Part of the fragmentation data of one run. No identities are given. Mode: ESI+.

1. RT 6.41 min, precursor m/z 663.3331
663.3402  100, 661.3776  17, 559.3759  10, 544.3892  12, 543.3896  21, 431.2683  11, 323.1355  12, 201.1442  12, 165.0597  10, 133.0926  10

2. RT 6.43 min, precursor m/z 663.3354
663.3376  100, 661.4483  24, 644.4321  19, 543.3907  27, 349.1670  23, 285.0910  19, 233.2325  20, 233.1200  20, 185.0554  24, 133.0763  18

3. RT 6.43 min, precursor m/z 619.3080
619.3074  100, 617.3364  37, 617.3007  19, 604.8484  18, 437.2561  16, 319.2234  25, 241.0988  17, 133.0832  16, 123.0429  19, 97.1009  16

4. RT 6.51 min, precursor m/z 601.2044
601.2034  100, 479.1617  32, 473.3474  23, 395.1351  23, 381.0924  22, 311.2260  20, 234.0789  24, 233.0808  30, 175.1228  22, 95.0825  25

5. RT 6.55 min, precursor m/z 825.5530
825.5510  100, 759.9734  17, 752.7712  16, 686.6740  19, 671.8457  17, 367.2082  20, 303.1044  15, 301.1797  15, 293.1843  15, 264.1456  17

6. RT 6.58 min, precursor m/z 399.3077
399.3083  100, 397.1368  11, 383.2004  12, 381.3004  14, 279.1773  12, 201.1272  14, 193.1004  25, 123.0784  16, 97.1069  22, 85.0874  21

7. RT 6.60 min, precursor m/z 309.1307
309.1266  100, 307.2611  19, 288.1825  12, 271.0710  11, 221.9073  16, 207.1761  13, 189.0508  16, 181.1237  15, 171.0954  8, 98.9542  10

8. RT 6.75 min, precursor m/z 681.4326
681.4343  100, 679.4078  11, 679.3455  11, 493.3296  13, 375.7711  11, 355.1877  10, 281.0970  11, 247.0912  12, 199.0622  12, 171.1086  11

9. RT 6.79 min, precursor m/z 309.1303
309.1313  100, 307.3595  20, 307.2617  12, 291.1609  12, 250.1184  13, 249.2279  13, 242.1330  12, 218.9983  12, 165.1185  13, 119.0837  12

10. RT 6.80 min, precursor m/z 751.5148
751.5171  100, 734.6055  17, 583.3804  14, 413.2106  15, 408.0733  16, 374.2365  17, 374.1903  15, 311.2331  19, 193.0617  15, 115.0759  19

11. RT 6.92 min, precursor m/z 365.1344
365.1328  100, 357.2253  17, 344.1656  22, 334.1535  34, 331.1823  25, 304.1212  28, 293.0617  21, 162.9709  28, 138.1388  19, 135.1174  31

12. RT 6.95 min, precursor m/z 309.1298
309.1303  100, 307.1631  14, 303.1810  16, 267.1323  19, 250.2607  13, 218.1920  14, 209.1883  13, 184.8908  14, 179.1839  16, 163.1416  15

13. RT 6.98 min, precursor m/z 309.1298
309.1300  100, 307.2260  23, 293.2797  21, 278.2232  27, 245.1981  21, 236.8691  26, 229.2234  20, 200.8675  19, 95.0825  22, 83.0860  27

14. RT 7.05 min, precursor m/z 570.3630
570.3647  100, 568.3613  24, 537.3522  27, 530.9408  27, 327.1037  21, 293.1904  22, 287.2173  27, 268.1583  19, 177.1052  19, 115.9643  21

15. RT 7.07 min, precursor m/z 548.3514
548.3521  100, 546.4041  39, 545.8751  22, 545.3926  22, 450.7983  23, 441.2178  20, 359.2458  24, 337.1053  22, 317.1814  20, 221.1847  18

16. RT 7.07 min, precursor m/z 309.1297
309.1302  100, 293.1812  17, 258.8548  28, 254.8461  17, 185.1533  19

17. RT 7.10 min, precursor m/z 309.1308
309.1297  100, 307.2546  13, 307.2304  7, 307.1464  8, 282.9331  8, 258.8608  9, 251.0514  14, 189.1606  11

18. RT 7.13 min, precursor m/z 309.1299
309.1290  100, 276.8760  15, 259.8999  17, 259.8614  14, 251.1334  15, 249.2214  13, 187.0275  15, 171.1425  18, 153.1227  15, 139.1070  16

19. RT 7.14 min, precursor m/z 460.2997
460.3004  100, 458.3088  16, 457.8101  15, 457.3455  17, 449.3197  19, 352.1956  18, 351.7062  17, 299.0064  15, 210.1167  14, 89.0471  14

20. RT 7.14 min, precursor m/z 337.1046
337.1039  100, 335.2756  14, 311.1827  21, 277.2110  14, 238.2196  14, 237.0255  15, 207.0934  11, 158.9963  20, 135.1197  18, 95.0845  15

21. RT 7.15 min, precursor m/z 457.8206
455.3420  57, 449.3000  72, 351.1985  55, 320.1852  52, 252.0813  49, 241.2259  49, 177.1103  100, 145.0915  49, 133.0918  55, 86.1045  54

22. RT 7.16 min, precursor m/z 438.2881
438.2875  100, 436.3784  19, 435.8211  18, 413.2673  18, 333.1894  19, 311.1312  17, 229.1933  17, 145.0699  22, 133.0951  17, 89.0565  35

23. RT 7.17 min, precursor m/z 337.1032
337.1023  100, 335.2531  10, 335.2217  13, 329.1982  13, 319.1915  12, 311.1885  23, 308.8589  11, 119.0858  11, 117.0646  10, 107.1071  11

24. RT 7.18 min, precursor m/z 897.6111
897.6099  100, 895.5761  27, 893.5450  23, 848.8177  21, 818.9839  21, 729.4216  21, 642.4470  21, 594.3448  21, 370.2365  22, 353.2538  23

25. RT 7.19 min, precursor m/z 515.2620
515.2597  100, 513.3571  9, 411.3060  9, 397.1963  7, 391.2652  9, 355.3231  6, 347.2488  10, 288.0072  6, 257.1942  7, 142.9477  6

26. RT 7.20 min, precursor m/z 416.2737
416.2750  100, 413.0850  48, 406.4536  50, 396.4465  58, 311.1878  98, 293.1794  48, 207.0417  60, 204.1434  48, 172.9449  69, 171.1399  47

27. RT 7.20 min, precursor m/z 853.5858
853.5873  100, 808.0051  27, 759.8250  27, 695.7263  24, 479.2365  22, 332.0452  27, 300.2093  23, 195.1036  22, 184.8849  22, 133.0879  27

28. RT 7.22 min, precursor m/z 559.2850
559.2890  100, 557.1835  10, 497.3891  9, 479.3983  10, 479.3387  9, 387.8422  11, 303.2330  10, 175.1230  10, 161.1330  9, 104.0787  9

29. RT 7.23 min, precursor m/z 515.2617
515.2595  100, 456.6735  11, 435.3600  15, 429.1289  10, 398.2791  10, 387.0347  14, 302.8724  13, 281.1309  10, 177.1210  10, 133.0853  10

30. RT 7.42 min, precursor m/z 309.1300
309.1321  100, 287.1496  15, 227.1388  14, 217.1955  13, 194.1452  17, 157.1261  16, 135.0456  15, 129.0910  14, 99.0813  18, 95.0903  13

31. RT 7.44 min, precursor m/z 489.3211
489.3197  100, 486.8093  17, 343.3199  15, 333.2584  14, 315.2404  13, 144.0785  13, 134.0868  12, 107.0536  13, 99.1169  15, 89.0639  13

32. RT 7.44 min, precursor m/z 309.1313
309.1293  100, 307.1884  14, 280.1564  18, 269.8433  15, 269.2580  24, 249.1115  13, 209.1618  16, 180.0215  17, 167.1385  15, 109.0991  12

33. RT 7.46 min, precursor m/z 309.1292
309.1316  100, 307.2583  13, 307.1884  12, 290.9075  11, 288.8833  11, 272.8351  12, 266.2796  12, 251.2282  16, 217.1866  12, 80.9471  10

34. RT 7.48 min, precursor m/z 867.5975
867.6016  100, 864.6063  4, 863.6648  3, 863.6082  4, 633.0695  3, 530.5925  3, 453.3394  3, 325.2055  3, 285.1793  3, 233.1663  4

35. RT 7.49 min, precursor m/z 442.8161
441.2330  100, 441.1639  64, 434.3099  55, 333.1501  49, 303.1432  51, 287.1366  58, 254.1443  73, 248.1073  69, 111.1137  53, 89.0566  58

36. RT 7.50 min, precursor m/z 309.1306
309.1320  100, 307.2627  21, 268.3023  11, 259.1149  25, 239.8984  15, 239.1310  12, 210.1891  11, 187.2052  5, 180.0034  13

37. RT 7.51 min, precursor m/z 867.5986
867.5969  100, 849.5871  17, 833.3889  16, 810.0979  17, 482.3340  20, 415.1775  19, 389.2365  16, 348.9973  15, 281.8432  17, 177.0896  15

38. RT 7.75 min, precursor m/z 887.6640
887.6651  15, 806.9480  12, 351.2697  15, 291.2141  14, 233.1741  17, 231.1959  41, 175.1351  11, 173.1524  100, 117.0899  20, 115.1119  47

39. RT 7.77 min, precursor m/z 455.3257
369.2659  32, 291.2116  20, 233.1738  46, 231.1980  25, 175.1340  26, 173.1540  89, 117.0903  100, 115.1105  81, 101.0958  26, 99.0773  23

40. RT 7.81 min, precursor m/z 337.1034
337.1030  100, 320.2885  10, 309.0237  10, 307.2722  13, 278.8314  12, 260.8063  13, 248.1852  13, 243.0263  10, 209.1014  13

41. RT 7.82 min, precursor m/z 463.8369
455.3463  100, 448.3025  80, 383.3096  73, 362.8289  59, 311.2296  61, 302.8999  98, 286.8087  64, 184.8904  59, 116.1153  84, 115.1147  98

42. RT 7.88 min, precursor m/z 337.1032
337.1046  100, 317.1984  16, 315.9653  15, 307.1706  16, 292.1959  10, 273.0880  12, 267.1346  23, 258.8638  16, 231.0629  15, 196.8681  11

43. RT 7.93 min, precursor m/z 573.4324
573.4354  100, 570.4950  11, 536.9783  12, 432.3861  9, 427.3529  9, 396.2054  9, 349.7077  9, 331.7374  8, 322.8710  13, 157.0065  11

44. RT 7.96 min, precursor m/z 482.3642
429.2871  25, 233.1724  27, 231.1923  29, 175.1327  39, 174.1566  23, 173.1529  100, 117.0921  61, 115.1111  96, 115.0909  20, 81.0299  50

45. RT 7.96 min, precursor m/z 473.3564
407.3030  37, 378.6959  33, 233.1730  50, 175.1351  60, 173.1514  65, 117.0914  100, 115.1097  52, 115.0824  36, 100.9074  32, 81.0654  35

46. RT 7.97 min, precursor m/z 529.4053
529.4081  100, 527.3340  10, 498.7268  13, 496.8474  14, 495.8395  22, 495.3453  13, 495.2967  12, 448.2480  11, 335.6844  11, 325.1040  11

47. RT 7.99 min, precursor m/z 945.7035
944.0037  21, 233.1732  27, 232.1993  34, 231.1949  44, 191.1640  27, 175.1355  21, 174.1568  45, 173.1530  100, 117.0890  28, 115.1097  24

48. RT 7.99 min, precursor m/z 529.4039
529.4086  100, 526.5036  20, 501.8540  26, 495.8593  20, 495.3416  48, 329.2104  19, 261.8658  20, 189.1472  20, 175.1363  20, 174.1572  25

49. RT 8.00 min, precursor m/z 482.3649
233.1791  64, 231.1945  55, 185.1315  39, 175.1311  45, 174.1577  42, 173.1537  88, 117.0915  100, 115.1113  80, 115.0741  36, 81.0305  55

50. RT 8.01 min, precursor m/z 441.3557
441.3567  100, 422.7295  19, 363.7780  16, 306.8850  16, 277.0023  18, 191.1793  19, 184.8880  18, 175.1098  18, 162.9124  17, 141.0966  18

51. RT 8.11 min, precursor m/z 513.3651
503.3004  31, 233.1731  32, 231.1971  69, 175.1329  52, 174.1578  25, 173.1540  82, 123.0387  27, 117.0915  59, 115.1107  100, 81.0314  50

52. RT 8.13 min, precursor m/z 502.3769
407.3016  20, 233.1773  20, 207.8594  16, 175.1345  24, 174.1072  18, 173.1567  43, 167.9739  18, 117.0906  57, 115.1116  100, 95.0826  17

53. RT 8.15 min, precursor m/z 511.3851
233.1740  40, 231.1954  34, 214.1543  12, 176.1355  15, 175.1316  25, 174.1554  20, 173.1537  100, 117.0904  55, 115.1120  80, 81.0292  17

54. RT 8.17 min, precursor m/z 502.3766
349.2633  16, 234.1776  16, 233.1710  39, 231.1987  17, 176.1379  16, 175.1339  51, 173.1544  30, 117.0900  100, 115.1132  76, 115.0766  19

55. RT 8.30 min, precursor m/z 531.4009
524.3903  28, 515.4087  22, 408.3074  26, 233.1755  38, 175.1328  74, 173.1538  97, 135.1060  23, 117.0901  100, 115.1146  26, 97.0652  31

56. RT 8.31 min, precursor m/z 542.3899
429.2816  19, 243.1770  13, 233.1743  22, 231.1963  33, 214.1555  16, 175.1328  39, 173.1534  74, 117.0908  56, 115.1112  100, 81.0308  23

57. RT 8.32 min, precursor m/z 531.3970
465.3522  20, 291.2331  50, 291.2119  22, 233.1753  43, 175.1335  67, 173.1506  100, 157.1238  19, 117.1083  37, 117.0897  86, 115.1112  69

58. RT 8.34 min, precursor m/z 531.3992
291.2149  16, 234.1747  22, 233.1733  59, 176.1348  22, 175.1314  67, 173.1536  49, 173.1278  17, 117.0906  100, 115.1125  47, 101.0961  15

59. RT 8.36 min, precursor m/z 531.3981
366.3007  13, 349.2676  13, 233.1780  31, 176.1286  14, 175.1324  100, 173.1536  52, 117.0905  79, 116.1155  20, 115.1113  35, 115.0757  14

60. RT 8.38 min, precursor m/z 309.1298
309.1304  100, 290.8976  10, 272.2501  9, 266.2863  7, 263.2791  7, 263.2436  7, 193.1172  6, 162.9074  3, 139.9918  8

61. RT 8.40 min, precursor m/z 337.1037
337.1023  100, 335.1849  11, 321.3163  8, 321.2913  12, 311.8416  9, 303.3025  10, 268.2692  11, 240.2344  7, 237.2220  7, 128.1043  14

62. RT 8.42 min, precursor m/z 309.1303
309.1314  100, 306.1226  5, 300.8208  4, 225.0220  4, 115.1102  7, 80.9508  9

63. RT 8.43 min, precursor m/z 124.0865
124.1213  20, 124.0858  100, 124.0370  21

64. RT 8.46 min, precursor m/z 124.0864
124.1264  16, 124.0868  100, 124.0569  25, 124.0391  54, 123.9593  13, 123.1027  13

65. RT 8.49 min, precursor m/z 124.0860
124.0856  100, 98.6180  3

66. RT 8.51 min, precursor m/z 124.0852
124.0866  100, 107.0537  19

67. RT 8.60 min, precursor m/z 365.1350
365.1371  100, 363.4065  13, 363.2243  18, 341.0771  10, 229.0038  15, 226.9501  25, 193.0842  17, 175.1364  25, 162.0243  15

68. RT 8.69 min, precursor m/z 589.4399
587.5427  24, 233.1754  46, 176.1364  22, 175.1332  84, 174.1561  21, 173.1543  81, 117.0914  100, 115.1120  97, 115.0756  22, 101.0965  19

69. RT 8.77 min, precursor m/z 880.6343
844.6013  22, 557.5323  49, 556.5311  100, 538.5163  79, 415.2573  21, 350.2808  20, 310.1308  20, 284.2959  27, 266.2820  24, 266.2437  19

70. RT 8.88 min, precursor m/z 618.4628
291.2139  14, 233.1755  68, 231.1953  25, 175.1326  100, 173.1540  76, 173.1289  11, 117.0906  100, 115.1111  87, 115.0743  19, 101.0954  15

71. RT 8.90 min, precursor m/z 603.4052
603.4104  100, 601.4396  14, 573.4124  17, 283.2619  17, 272.1943  13, 231.1954  18, 214.1507  15, 173.1517  17, 115.1089  17, 81.0322  13

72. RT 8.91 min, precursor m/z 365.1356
365.1305  100, 351.2436  11, 349.2385  16, 331.7990  14, 262.7398  5, 252.8884  10, 240.9880  16, 195.1344  18, 177.0495  17, 148.8700  5

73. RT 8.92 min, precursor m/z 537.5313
537.5267  58, 535.5024  22, 535.3981  22, 300.3083  23, 299.3090  28, 299.2719  27, 291.0981  25, 282.2818  100, 281.2695  21, 280.2634  19

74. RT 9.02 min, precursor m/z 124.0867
124.0867  100, 123.9687  21

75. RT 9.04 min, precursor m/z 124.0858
124.1676  4, 124.0884  100, 123.0848  13

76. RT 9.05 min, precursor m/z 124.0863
124.1204  11, 124.0863  100, 123.0898  18

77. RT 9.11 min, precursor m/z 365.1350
365.1394  100, 363.2272  16, 321.9978  18, 285.8011  20, 252.8279  10, 82.9444  14

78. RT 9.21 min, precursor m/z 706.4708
706.4737  93, 704.8017  38, 484.8692  35, 478.5390  31, 173.1539  100, 135.1107  33, 119.1144  33, 117.0960  33, 115.1085  57, 97.0051  31

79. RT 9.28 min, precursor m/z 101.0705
101.0701  100, 100.1127  24

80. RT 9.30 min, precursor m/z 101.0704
101.0693  100

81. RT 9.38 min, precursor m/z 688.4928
688.4825  98, 685.5311  92, 660.4785  73, 504.8732  80, 427.3149  88, 369.2591  78, 328.2204  65, 257.1047  63, 243.1751  71, 173.1583  100

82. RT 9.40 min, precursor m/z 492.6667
492.6688  100, 342.2063  56, 326.8185  46, 325.1897  59, 290.1572  63, 273.1639  44, 216.9283  46, 213.1000  58, 158.9663  56, 151.0940  42

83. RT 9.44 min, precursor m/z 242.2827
242.2858  100, 242.1390  20, 242.1050  21, 241.8979  8, 241.7957  8, 241.1365  37, 241.1053  21

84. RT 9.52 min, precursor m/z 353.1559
353.1515  100, 351.2084  17, 308.2496  20, 307.1458  13, 283.1503  13, 233.0801  19, 226.9491  15, 216.9220  13, 191.0658  16, 171.0770  17

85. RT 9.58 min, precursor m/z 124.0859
124.0869  100, 123.8970  14, 123.0921  30

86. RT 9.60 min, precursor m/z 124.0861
124.0848  100, 83.0985  6

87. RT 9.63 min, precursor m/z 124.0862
124.1165  11, 124.0854  100, 123.9613  9, 123.0920  9, 123.0649  7

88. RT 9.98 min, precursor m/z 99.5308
98.0060  80, 97.0296  73, 93.9906  91, 92.9490  57, 91.0257  80, 89.0003  80, 88.0197  100, 88.0036  89, 81.0010  77, 74.9365  82

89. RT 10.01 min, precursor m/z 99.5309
97.0276  100, 97.0055  39, 88.0236  93, 87.0031  23, 80.9937  19, 79.0164  50, 79.0003  29

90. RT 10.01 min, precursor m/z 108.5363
99.0139  64, 98.0118  33, 96.0091  36, 90.9495  44, 89.9627  36, 89.0095  43, 88.0184  29, 87.0034  100

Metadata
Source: Homo sapiens
Mass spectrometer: maXis
Study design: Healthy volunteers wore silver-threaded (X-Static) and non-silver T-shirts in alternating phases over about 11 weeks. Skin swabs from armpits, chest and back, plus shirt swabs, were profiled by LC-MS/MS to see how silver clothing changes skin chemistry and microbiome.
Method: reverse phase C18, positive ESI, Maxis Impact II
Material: skin swab, armpit
Project: Lululemon clothes study
